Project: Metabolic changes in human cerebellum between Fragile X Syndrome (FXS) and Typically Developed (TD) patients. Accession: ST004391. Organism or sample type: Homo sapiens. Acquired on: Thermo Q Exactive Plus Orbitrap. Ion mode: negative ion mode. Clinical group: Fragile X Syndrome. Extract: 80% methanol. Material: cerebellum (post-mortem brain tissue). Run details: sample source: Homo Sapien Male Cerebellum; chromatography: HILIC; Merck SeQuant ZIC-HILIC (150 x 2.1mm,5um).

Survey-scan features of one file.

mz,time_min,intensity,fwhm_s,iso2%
96.055,3.26,2.8e4,16,-
164.046,3.26,2.5e4,12,-
216.089,3.26,2.3e4,16,-
139.050,3.26,2.2e4,16,-
138.030,3.26,2.2e4,10,-
107.037,3.26,2.1e4,6,-
172.105,3.26,1.9e4,16,-
160.062,3.29,2.0e4,6,-
213.143,3.29,2.0e4,9,-
84.008,3.31,1.9e5,31,-
117.055,3.31,1.5e5,19,-
918.986,3.31,5.4e4,9,-
100.984,3.33,1.2e5,19,-
708.684,3.33,2.7e4,28,-
108.055,3.33,2.7e4,9,-
933.002,3.33,2.4e4,15,-
168.102,3.33,2.2e4,37,-
265.120,3.33,2.0e4,32,-
201.124,3.36,8.9e4,35,-
90.932,3.38,1.1e5,40,-
131.035,3.41,7.8e4,6,-
176.038,3.41,5.1e4,18,-
172.142,3.41,2.8e4,37,-
96.968,3.41,2.6e4,40,-
134.046,3.41,2.5e4,12,-
172.105,3.41,2.2e4,6,-
151.050,3.43,4.1e4,20,-
199.097,3.43,2.1e4,48,-
158.892,3.46,2.8e4,29,-
708.349,3.46,2.4e4,16,-
152.071,3.46,2.1e4,22,-
221.093,3.48,5.6e4,29,-
204.913,3.48,3.1e4,56,-
147.027,3.48,2.4e4,69,-
709.018,3.48,2.0e4,6,-
139.075,3.50,3.9e4,10,-
160.051,3.50,3.2e4,9,-
230.104,3.50,2.3e4,5,-
75.007,3.53,1.3e5,32,-
168.998,3.55,2.8e4,16,-
207.139,3.58,2.4e4,92,-
82.028,3.60,1.5e5,15,-
231.135,3.60,1.0e5,34,-
138.066,3.60,6.4e4,28,-
111.055,3.60,6.4e4,13,-
108.019,3.60,5.7e4,12,-
138.030,3.60,4.3e4,6,-
134.071,3.60,4.0e4,9,-
150.030,3.60,3.7e4,6,-
176.082,3.60,2.1e4,9,-
91.029,3.63,1.7e5,12,-
148.051,3.63,1.6e5,12,-
157.051,3.63,1.6e5,6,-
171.067,3.63,1.6e5,12,-
163.062,3.63,1.5e5,10,-
130.040,3.63,1.5e5,6,-
131.035,3.63,1.4e5,6,-
186.078,3.63,1.4e5,6,-
134.035,3.63,1.4e5,16,-
136.051,3.63,1.2e5,12,-
150.066,3.63,1.2e5,16,-
159.067,3.63,1.2e5,7,-
147.067,3.63,1.2e5,6,-
121.051,3.63,1.1e5,12,-
105.045,3.63,1.1e5,7,-
133.051,3.63,1.0e5,10,-
118.040,3.63,9.8e4,15,-
122.035,3.63,9.6e4,12,-
198.078,3.63,8.9e4,7,-
173.082,3.63,8.8e4,6,-
137.035,3.63,8.8e4,22,-
124.050,3.63,8.1e4,10,-
107.024,3.63,8.0e4,12,-
175.062,3.63,7.9e4,12,-
187.062,3.63,7.6e4,6,-
189.077,3.63,7.5e4,7,-
213.089,3.63,6.8e4,6,-
144.056,3.63,6.6e4,6,-
225.089,3.63,5.9e4,4,-
173.046,3.63,5.5e4,7,-
190.073,3.63,5.3e4,6,-
202.073,3.63,5.1e4,6,-
160.051,3.63,4.6e4,6,-
96.055,3.63,4.5e4,10,-
191.057,3.63,4.4e4,6,-
216.089,3.63,4.3e4,7,-
164.082,3.63,4.0e4,6,-
165.077,3.63,4.0e4,12,-
191.093,3.63,4.0e4,6,-
184.062,3.63,3.9e4,10,-
201.077,3.63,3.9e4,10,-
228.089,3.63,3.9e4,4,-
214.072,3.63,3.8e4,7,-
110.023,3.63,3.7e4,31,-
108.055,3.63,3.4e4,7,-
161.082,3.63,3.3e4,7,-
239.105,3.63,3.1e4,3,-
135.055,3.63,3.1e4,16,-
119.024,3.63,2.9e4,13,-
255.100,3.63,2.6e4,4,-
